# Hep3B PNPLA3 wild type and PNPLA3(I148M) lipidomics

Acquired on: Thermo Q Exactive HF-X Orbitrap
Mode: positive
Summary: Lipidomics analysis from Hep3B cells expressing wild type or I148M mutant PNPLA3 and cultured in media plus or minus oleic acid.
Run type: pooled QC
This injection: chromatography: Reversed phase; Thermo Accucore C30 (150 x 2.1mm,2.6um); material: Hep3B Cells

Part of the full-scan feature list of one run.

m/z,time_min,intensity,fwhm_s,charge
866.5880,12.92,2.8e6,7,-
1570.1751,12.92,2.1e6,23,-
739.6441,12.94,1.4e6,7,-
839.6233,12.94,1.3e6,17,-
302.7918,12.94,1.2e6,22,-
760.6475,12.95,2.5e6,16,-
1541.1186,12.95,1.1e6,10,-
986.8849,12.97,1.9e6,21,-
786.7095,12.97,1.8e6,6,-
1503.1172,12.97,1.2e6,13,-
767.7682,12.97,1.1e6,15,-
816.5759,12.98,4.6e6,28,-
1000.9003,12.98,2.1e6,6,1
1005.8556,12.98,1.9e6,8,1
631.5651,12.98,1.8e6,16,-
1534.0977,12.98,1.6e6,3,-
1582.1665,12.98,1.3e6,19,-
1562.1145,13.00,5.9e6,11,-
632.5684,13.00,1.3e6,7,-
1604.1605,13.00,1.3e6,10,-
579.5344,13.01,2.5e6,6,-
1919.8764,13.01,1.8e6,5,2
1932.8824,13.01,1.6e6,6,-
1929.9007,13.01,1.5e6,5,1
1502.1153,13.01,1.4e6,11,-
1931.3783,13.01,1.3e6,5,2
769.1668,13.01,7.5e5,7,-
1927.3801,13.01,6.8e5,6,-
1558.0958,13.03,7.6e6,8,1
963.9045,13.03,5.2e6,9,-
1578.1475,13.03,4.9e6,9,1
341.3047,13.03,1.1e6,7,-
806.5049,13.04,1.9e6,8,1
908.6208,13.04,1.2e6,13,1
1930.4000,13.04,1.1e6,6,-
965.9117,13.04,1.0e6,9,-
762.3679,13.05,5.2e6,9,-
774.8136,13.05,5.0e6,9,-
763.3576,13.05,2.7e6,9,-
775.8321,13.05,2.6e6,9,-
